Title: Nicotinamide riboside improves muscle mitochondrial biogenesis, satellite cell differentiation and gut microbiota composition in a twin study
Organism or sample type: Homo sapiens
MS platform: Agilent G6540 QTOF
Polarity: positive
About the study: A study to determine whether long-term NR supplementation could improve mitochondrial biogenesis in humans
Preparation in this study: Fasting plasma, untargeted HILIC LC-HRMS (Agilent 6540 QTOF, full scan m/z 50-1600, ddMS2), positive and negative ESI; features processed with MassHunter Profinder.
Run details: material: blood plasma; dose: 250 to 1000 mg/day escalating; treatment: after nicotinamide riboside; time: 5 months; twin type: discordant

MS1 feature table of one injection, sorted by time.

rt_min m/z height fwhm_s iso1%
0.99 199.108 2.2e3 4 -
0.99 244.191 1.7e3 19 -
0.99 226.159 1.6e3 20 -
0.99 812.614 1.5e3 4 -
0.99 751.572 1.0e3 5 60
0.99 658.510 9.9e2 27 -
0.99 767.555 8.7e2 6 -
0.99 497.425 8.2e2 19 -
0.99 774.613 6.0e2 4 -
0.99 538.538 5.6e2 15 -
0.99 358.091 4.3e2 6 -
0.99 90.935 4.2e2 5 -
0.99 195.183 4.2e2 3 -
0.99 206.191 4.0e2 9 -
0.99 364.308 4.0e2 4 -
0.99 798.536 3.9e2 3 -
1.00 510.246 2.5e3 3 -
1.00 448.198 1.4e3 3 -
1.00 114.055 1.2e3 4 -
1.00 109.076 6.3e2 10 -
1.00 145.985 6.2e2 18 -
1.00 122.054 6.0e2 16 -
1.00 741.590 5.8e2 4 -
1.00 59.060 5.7e2 9 -
1.00 198.160 4.7e2 5 -
1.00 183.149 4.2e2 5 -
1.01 144.139 2.6e3 3 -
1.01 245.096 2.0e3 3 -
1.01 540.446 1.7e3 67 -
1.01 240.233 1.4e3 2 -
1.01 331.237 1.3e3 3 -
1.01 227.171 9.5e2 5 -
1.01 100.112 9.4e2 2 -
1.01 374.289 8.5e2 3 -
1.01 828.432 6.5e2 7 -
1.01 243.208 6.0e2 13 -
1.01 830.433 5.5e2 7 -
1.01 713.561 5.1e2 4 -
1.02 741.530 2.1e3 7 -
1.02 723.541 1.5e3 7 50
1.02 173.165 8.2e2 6 -
1.02 157.134 8.2e2 9 -
1.02 111.091 7.0e2 16 -
1.02 1432.156 6.1e2 3 74
1.02 793.465 5.4e2 5 67
1.02 1430.139 5.1e2 3 -
1.02 283.176 4.8e2 4 -
1.02 181.171 4.5e2 20 -
1.02 714.559 4.3e2 4 -
1.03 308.186 8.0e2 4 -
1.03 802.493 5.4e2 5 65
1.03 162.129 5.3e2 9 -
1.03 195.077 4.2e2 7 -
1.03 743.537 3.9e2 7 -
1.04 384.275 2.6e3 5 34
1.04 1404.126 2.3e3 4 94
1.04 699.543 2.0e3 7 -
1.04 739.517 1.3e3 6 55
1.04 322.285 7.6e2 35 -
1.04 1402.112 7.0e2 4 93
1.04 1461.136 6.8e2 4 66
1.04 1392.121 5.8e2 4 74
1.04 792.465 5.8e2 5 -
1.04 219.990 5.7e2 3 -
1.04 730.026 5.5e2 4 -
1.04 692.569 5.1e2 7 -
1.05 779.536 1.4e3 2 -
1.05 275.205 1.2e3 2 -
1.05 102.066 9.7e2 3 -
1.05 513.818 6.9e2 7 -
1.05 123.096 4.8e2 7 -
1.05 790.448 4.1e2 7 -
1.06 1378.110 1.2e3 3 73
1.06 1376.089 7.2e2 4 119
1.06 372.273 4.8e2 9 -
1.06 132.065 4.8e2 3 -
1.06 829.679 4.3e2 12 -
1.06 573.850 4.2e2 10 -
1.07 418.207 2.0e3 2 -
1.07 700.546 9.2e2 7 -
1.07 351.330 8.6e2 26 -
1.07 356.192 7.0e2 3 -
1.07 394.211 5.4e2 6 -
1.07 223.217 4.2e2 4 -
1.08 678.552 1.6e3 4 -
1.08 707.493 9.2e2 15 58
1.08 113.107 8.2e2 5 -
1.08 316.320 7.5e2 16 -
1.08 391.341 7.0e2 26 -
1.08 562.422 5.9e2 4 -
1.08 155.120 4.9e2 3 -
1.08 621.498 4.8e2 3 -
1.08 772.586 4.0e2 10 -
1.08 818.608 3.9e2 5 -
1.09 382.260 1.5e3 4 -
1.09 248.168 1.5e3 4 -
1.09 697.525 1.1e3 5 49
1.09 713.500 8.8e2 4 47
1.09 408.329 7.1e2 9 -
1.09 195.148 6.4e2 27 -
1.09 711.485 4.2e2 3 -
1.09 803.660 4.1e2 7 -
1.10 203.063 9.2e2 9 -
1.10 671.511 8.2e2 5 -
1.10 257.223 7.5e2 21 -
1.10 199.083 7.4e2 8 -
1.10 64.016 5.8e2 18 -
1.10 742.565 5.7e2 2 -
1.10 746.582 4.9e2 4 -
1.10 141.101 4.6e2 6 -
1.10 695.510 4.5e2 7 -
1.11 488.278 1.3e3 4 -
1.11 659.513 9.5e2 6 -
1.11 312.324 8.2e2 16 -
1.11 122.080 5.9e2 12 -
1.11 234.223 5.5e2 16 -
1.12 330.227 2.0e3 4 20
1.12 377.187 7.9e2 4 -
1.12 672.526 5.7e2 18 -
1.12 185.092 5.7e2 3 -
1.12 428.383 5.2e2 11 -
1.12 90.935 5.0e2 5 -
1.12 185.164 5.0e2 11 -
1.12 302.121 4.9e2 5 -
1.12 256.177 4.8e2 3 -
1.12 534.392 4.7e2 3 -
1.12 536.409 4.5e2 4 -
1.13 472.304 1.5e3 3 38
1.13 289.293 5.9e2 3 -
1.13 342.265 4.7e2 5 -
1.13 280.239 4.6e2 11 -
1.13 578.413 4.4e2 4 -
1.14 284.185 1.9e3 4 -
1.14 164.104 1.5e3 2 -
1.14 483.408 1.4e3 47 -
1.14 245.094 8.7e2 3 -
1.14 195.186 5.7e2 17 -
1.14 193.141 5.6e2 4 -
1.14 309.298 4.9e2 9 -
1.14 271.205 4.6e2 4 -
1.14 243.205 4.0e2 5 -
1.15 468.389 2.4e3 50 -
1.15 272.186 2.3e3 4 -
1.15 633.497 8.0e2 4 -
1.15 497.427 6.6e2 6 -
1.15 344.232 4.8e2 8 -
1.15 746.562 4.0e2 7 -
1.15 588.366 3.8e2 3 -
1.16 103.955 2.4e3 16 -
1.16 626.302 7.6e2 3 -
1.16 285.187 7.3e2 4 -
1.16 422.350 4.8e2 22 -
1.17 572.368 1.2e3 4 -
1.17 337.142 6.8e2 14 -
1.17 297.253 5.4e2 7 -
1.17 100.076 4.7e2 5 -
1.18 308.295 1.9e3 36 -
1.18 346.258 1.4e3 5 -
1.18 116.107 1.1e3 4 -
1.18 538.387 1.1e3 4 -
1.18 590.321 1.0e3 4 -
1.18 100.112 7.1e2 3 -
1.18 811.604 6.9e2 12 -
1.18 391.283 6.6e2 12 -
1.18 366.372 4.8e2 8 -
1.18 340.352 4.4e2 12 -
1.18 364.306 4.3e2 9 -
1.18 790.586 4.1e2 8 -
1.19 302.197 2.6e3 2 26
1.19 356.242 1.4e3 4 -
1.19 608.465 1.3e3 4 -
1.19 676.286 8.1e2 4 -
1.19 131.161 5.0e2 7 -
1.19 200.165 4.8e2 12 -
1.19 680.513 4.5e2 10 -
1.19 365.344 4.3e2 14 -
1.19 344.276 4.3e2 4 -
1.19 142.096 4.2e2 16 -
1.20 606.449 1.7e3 4 42
1.20 566.323 1.6e3 3 37
1.20 617.466 9.0e2 5 -
1.20 285.298 8.5e2 13 -
1.20 109.076 6.9e2 10 -
1.20 606.291 5.7e2 3 -
1.20 346.131 5.2e2 9 -
1.21 562.326 1.7e3 4 -
1.21 402.285 1.5e3 3 -
1.21 536.370 9.8e2 4 -
1.21 1091.700 8.7e2 4 -
1.21 162.075 8.6e2 4 -
1.21 333.300 8.3e2 13 -
1.21 299.140 7.5e2 6 -
1.21 157.170 5.5e2 8 -
1.22 151.096 2.0e3 18 -
1.22 276.195 9.6e2 16 -
1.22 582.295 6.4e2 4 -
1.22 168.122 5.4e2 7 -
1.22 614.260 4.9e2 2 -
1.22 454.381 4.8e2 4 -
1.23 611.243 1.0e3 3 -
